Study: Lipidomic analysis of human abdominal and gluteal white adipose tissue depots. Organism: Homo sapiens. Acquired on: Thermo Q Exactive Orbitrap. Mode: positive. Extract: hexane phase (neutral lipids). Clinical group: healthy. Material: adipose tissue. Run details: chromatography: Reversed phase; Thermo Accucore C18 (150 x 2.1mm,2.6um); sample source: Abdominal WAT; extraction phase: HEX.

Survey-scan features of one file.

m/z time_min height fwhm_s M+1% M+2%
402.358 5.70 1.6e6 11 19 -
783.576 5.70 9.8e5 11 - -
301.238 5.70 5.9e5 8 - -
430.390 5.70 3.7e5 11 - -
861.671 5.70 2.5e5 59 - -
436.400 5.70 2.0e5 51 - -
327.217 5.70 8.0e4 48 - -
992.747 5.74 3.0e5 64 60 -
451.319 5.74 1.8e5 11 - -
504.390 5.74 1.8e5 456 - -
879.745 5.74 9.8e4 27 - -
259.133 5.74 8.8e4 43 - -
289.274 5.74 8.8e4 51 - -
816.642 5.79 5.7e5 59 48 -
478.179 5.79 2.3e5 62 40 -
306.852 5.79 1.8e5 512 - -
405.301 5.79 1.1e5 35 - -
427.283 5.79 9.5e4 29 - -
358.151 5.79 7.9e4 24 - -
772.616 5.83 5.2e5 56 46 15
824.662 5.83 2.8e5 24 53 -
829.617 5.83 2.7e5 24 68 -
392.374 5.83 2.5e5 19 - -
484.381 5.83 1.9e5 59 - -
298.311 5.83 1.8e5 32 - -
375.347 5.83 1.4e5 51 - -
519.360 5.83 1.3e5 59 - -
932.626 5.87 5.2e5 8 53 -
272.222 5.87 7.4e4 40 - -
287.242 5.92 8.0e4 43 - -
372.328 5.96 1.0e6 11 - -
728.589 5.96 5.1e5 56 41 -
641.540 5.96 1.7e5 51 - -
341.269 5.96 7.7e4 40 - -
338.342 6.01 7.6e5 11 - -
684.563 6.01 4.4e5 51 39 -
371.102 6.01 1.5e5 67 - -
906.776 6.01 1.0e5 40 - -
312.226 6.01 8.4e4 290 - -
308.280 6.01 7.3e4 24 - -
369.264 6.01 7.2e4 43 - -
476.330 6.05 1.5e6 61 30 5
504.361 6.05 1.3e6 59 30 7
459.303 6.05 9.9e5 59 26 -
490.346 6.05 1.1e5 53 - -
334.876 6.05 1.0e5 477 - -
359.372 6.05 7.3e4 16 - -
702.215 6.10 1.4e6 16 65 45
481.285 6.10 5.3e5 59 33 -
364.358 6.10 1.6e5 19 - -
497.259 6.10 1.6e5 40 - -
538.146 6.10 9.7e4 27 - -
483.844 6.10 9.0e4 37 - -
640.537 6.14 3.8e5 56 - -
451.362 6.14 6.3e4 21 - -
454.463 6.19 9.5e4 13 - -
712.609 6.19 9.3e4 323 - -
437.437 6.19 7.5e4 16 - -
457.272 6.23 5.1e5 53 34 -
476.355 6.23 3.6e5 11 - -
464.375 6.28 1.4e6 51 - -
376.316 6.28 3.8e5 19 57 -
596.511 6.28 3.8e5 51 37 -
354.301 6.28 2.6e5 13 - -
751.622 6.28 2.5e5 21 - -
822.483 6.28 2.0e5 11 - -
553.488 6.28 1.1e5 48 - -
546.438 6.28 1.0e5 67 - -
704.512 6.28 9.2e4 24 - -
580.418 6.28 7.9e4 21 - -
725.613 6.28 7.8e4 109 - -
552.393 6.28 6.4e4 35 - -
801.554 6.32 3.9e5 11 - -
661.467 6.32 7.8e4 19 - -
269.175 6.32 7.7e4 16 - -
507.368 6.32 7.1e4 29 - -
686.497 6.32 7.1e4 13 - -
432.301 6.37 7.5e5 11 - -
565.406 6.37 4.8e5 11 - -
557.347 6.37 7.6e4 13 - -
905.765 6.37 6.7e4 40 - -
465.378 6.41 4.2e5 53 - -
552.484 6.41 3.5e5 56 - -
656.510 6.41 1.7e5 32 - -
324.327 6.41 1.5e5 48 - -
337.274 6.41 7.5e4 43 - -
294.879 6.41 7.3e4 56 - -
469.394 6.41 7.0e4 27 - -
356.290 6.41 6.8e4 19 - -
525.311 6.45 1.6e6 8 - -
423.327 6.45 3.5e5 11 - -
326.342 6.45 3.2e5 59 25 -
551.394 6.45 1.1e5 19 - -
450.338 6.50 9.8e5 11 39 -
472.319 6.50 5.6e5 8 - -
556.422 6.50 8.9e4 32 - -
293.175 6.50 8.7e4 66 - -
668.547 6.50 7.5e4 96 - -
322.272 6.50 7.3e4 53 - -
371.327 6.50 7.2e4 29 - -
